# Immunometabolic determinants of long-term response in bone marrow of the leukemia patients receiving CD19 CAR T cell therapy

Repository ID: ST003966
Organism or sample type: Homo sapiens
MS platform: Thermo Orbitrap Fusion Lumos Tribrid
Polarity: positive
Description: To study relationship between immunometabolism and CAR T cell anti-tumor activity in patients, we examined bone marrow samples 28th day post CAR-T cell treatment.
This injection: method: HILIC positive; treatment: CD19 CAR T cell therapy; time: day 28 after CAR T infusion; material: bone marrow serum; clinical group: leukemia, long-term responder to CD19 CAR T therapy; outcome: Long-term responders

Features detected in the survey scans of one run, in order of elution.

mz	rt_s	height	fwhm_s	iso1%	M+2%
520.407	84	5.1e5	5	-	-
532.369	84	4.7e5	2	-	-
479.337	84	4.4e5	6	-	-
147.080	84	4.2e5	13	-	-
483.368	84	3.9e5	5	-	-
561.412	84	3.8e5	6	-	-
489.356	84	3.5e5	8	-	-
405.337	84	3.3e5	7	-	-
461.326	84	2.8e5	4	-	-
407.316	84	2.8e5	3	-	-
554.440	84	2.8e5	5	-	-
438.379	84	2.7e5	6	-	-
375.362	84	2.4e5	4	-	-
294.207	84	2.2e5	14	-	-
373.310	84	2.0e5	3	-	-
277.155	84	2.0e5	5	-	-
353.324	84	1.9e5	15	-	-
303.232	84	1.6e6	2	-	-
321.242	84	1.5e6	2	-	-
541.446	84	8.5e5	4	26	-
430.301	84	7.6e5	3	-	-
416.264	84	3.5e5	58	-	-
387.326	84	3.2e5	6	-	-
218.154	84	3.1e5	26	-	-
575.256	84	3.1e5	10	-	-
361.274	84	3.0e5	4	-	-
451.342	84	2.7e5	3	-	-
391.167	84	2.6e5	8	-	-
239.164	84	2.4e5	6	-	-
227.184	84	1.7e5	4	-	-
328.233	85	8.9e5	3	-	-
505.425	85	8.2e5	9	43	-
472.330	85	5.3e5	2	-	-
311.206	85	5.3e5	3	-	-
279.142	85	5.1e5	96	-	-
563.428	85	4.0e5	11	-	-
296.132	85	2.4e5	14	-	-
523.435	85	1.9e6	5	36	-
184.061	85	1.4e6	3	-	-
581.239	85	1.1e6	3	-	-
474.327	85	7.3e5	2	-	-
487.399	85	7.0e5	5	-	-
389.341	85	6.8e5	9	-	-
209.138	85	5.5e5	2	-	-
407.352	85	5.3e5	2	-	-
425.363	85	4.9e5	3	-	-
104.992	85	4.8e5	6	-	-
166.050	85	3.9e5	2	-	-
243.183	85	3.9e5	8	-	-
533.383	85	3.4e5	7	-	-
175.148	85	2.8e5	11	-	-
114.091	86	1.5e6	25	-	-
416.228	86	9.9e5	2	-	-
223.169	86	8.9e5	9	-	-
329.233	86	6.0e5	3	-	-
465.321	86	4.5e5	3	-	-
311.222	86	4.1e5	2	-	-
189.078	86	3.9e5	2	-	-
221.154	86	3.6e5	14	-	-
328.110	86	3.6e5	19	-	-
267.195	86	3.3e5	17	-	-
313.237	86	3.1e5	3	-	-
285.123	87	1.8e6	3	16	-
158.060	87	6.5e5	4	-	-
203.062	87	5.4e5	22	-	-
292.118	87	3.2e5	22	-	-
415.212	87	2.6e5	6	-	-
301.118	87	2.3e5	2	-	-
196.097	87	2.3e5	11	-	-
101.060	87	2.1e5	4	-	-
144.102	87	1.2e6	3	-	-
253.165	87	1.1e6	2	-	-
132.044	87	9.4e5	3	-	-
416.285	87	9.3e5	2	-	-
112.076	87	5.8e5	106	-	-
125.071	87	4.7e5	10	-	-
664.457	87	3.3e5	8	-	-
128.071	87	3.3e5	16	-	-
191.143	87	2.8e5	16	-	-
363.180	87	2.2e5	38	-	-
308.280	87	2.1e5	59	-	-
255.113	87	2.0e5	13	-	-
531.365	87	1.8e5	4	-	-
152.107	87	1.7e5	11	-	-
102.128	88	1.0e6	19	-	-
481.350	88	4.4e5	12	-	-
460.312	88	4.2e5	2	-	-
141.102	88	3.5e5	5	-	-
396.347	88	2.3e5	9	-	-
756.553	88	1.9e5	22	-	-
332.149	88	1.7e5	29	-	-
459.368	88	3.2e5	5	-	-
498.379	88	2.4e5	7	-	-
280.264	88	2.3e5	3	-	-
235.206	88	1.9e5	8	-	-
98.060	88	1.8e5	4	-	-
205.134	89	5.5e5	3	-	-
314.217	89	4.4e5	5	-	-
97.040	89	3.5e5	8	-	-
86.060	89	3.1e5	9	-	-
297.191	89	2.0e5	3	-	-
154.050	89	1.8e5	8	-	-
762.590	89	1.7e5	4	-	-
534.258	89	1.6e5	4	-	-
352.321	89	6.0e5	94	-	-
101.073	89	4.0e5	2	-	-
156.113	90	6.3e5	37	-	-
198.185	90	3.3e5	13	-	-
485.381	90	2.5e5	7	-	-
570.355	90	2.2e5	21	-	-
198.149	90	2.1e5	13	-	-
506.360	90	1.8e5	5	-	-
134.060	90	1.6e5	10	-	-
244.191	91	1.5e6	5	18	-
300.290	91	4.3e5	4	-	-
109.076	91	2.6e5	3	-	-
330.264	91	2.3e5	14	-	-
296.258	91	1.9e5	23	-	-
766.574	91	1.8e5	15	-	-
219.077	91	7.3e5	12	-	-
358.244	91	2.8e5	3	-	-
192.106	91	1.6e5	2	-	-
148.097	92	3.8e5	36	-	-
166.086	92	2.0e5	27	-	-
180.102	92	1.9e5	60	-	-
457.346	92	1.7e5	3	-	-
461.207	92	1.7e5	4	-	-
204.066	92	1.6e5	10	-	-
663.454	92	4.8e5	89	-	-
79.021	92	4.1e5	4	-	-
201.044	92	3.9e5	4	-	-
264.146	92	3.0e5	5	-	-
277.155	92	2.8e5	9	-	-
424.362	92	1.7e5	11	-	-
195.123	93	1.8e6	24	-	-
680.479	93	1.9e5	25	-	-
537.191	93	1.9e5	7	-	-
86.096	93	1.3e6	5	-	-
583.254	94	8.9e5	7	-	-
145.076	95	1.9e6	2	18	-
102.128	95	1.2e6	9	-	-
138.091	95	6.2e5	22	-	-
582.246	95	6.1e5	6	-	-
151.096	95	5.4e5	17	-	-
274.274	95	4.3e5	16	-	-
256.176	95	2.9e5	10	-	-
261.131	95	2.0e5	8	-	-
274.165	95	1.8e5	8	-	-
176.107	95	1.7e5	9	-	-
124.087	95	1.9e6	9	-	-
239.149	95	1.3e6	6	15	-
249.185	95	1.2e6	9	19	-
213.098	95	9.3e5	10	-	-
212.164	95	3.3e5	5	-	-
185.103	95	3.0e5	11	-	-
547.219	95	2.5e5	15	-	-
230.175	95	2.2e5	6	-	-
196.126	95	2.2e5	17	-	-
506.359	95	2.0e5	14	-	-
89.060	95	1.9e5	12	-	-
197.067	96	3.2e5	3	-	-
124.050	96	2.9e5	3	-	-
98.096	96	2.8e5	20	-	-
318.134	96	2.2e5	14	-	-
214.144	96	1.9e5	16	-	-
154.086	96	2.5e5	22	-	-
120.081	96	2.3e5	18	-	-
115.050	96	2.2e5	5	-	-
114.091	97	1.1e6	7	-	-
118.086	97	4.6e5	26	-	-
573.365	97	2.3e5	3	-	-
527.380	97	1.7e5	15	-	-
153.139	97	1.7e5	15	-	-
300.202	97	6.4e5	5	-	-
283.175	97	5.7e5	4	-	-
410.326	97	4.5e5	2	-	-
213.113	97	2.1e5	20	-	-
124.087	98	2.0e6	7	-	-
357.279	98	1.6e6	3	28	-
86.096	98	1.4e6	14	-	-
178.288	98	9.1e5	2	-	-
268.999	98	2.9e5	8	-	-
316.118	98	2.9e5	4	-	-
705.583	99	2.7e5	20	-	-
139.123	99	1.1e6	44	-	-
220.133	99	8.8e5	77	20	-
130.159	99	8.7e5	53	-	-
518.322	99	6.6e5	41	31	-
729.590	99	6.1e5	23	48	-
428.373	99	4.4e5	11	-	-
675.543	99	3.5e5	70	53	-
731.604	99	3.4e5	14	-	-
788.611	99	2.9e5	6	-	-
496.297	99	2.4e5	11	-	-
172.133	99	2.4e5	34	-	-
794.606	99	1.7e5	10	-	-
97.076	100	7.3e5	32	-	-
344.228	100	6.3e5	5	-	-
768.589	100	2.8e5	18	-	-
542.323	100	2.5e5	18	-	-
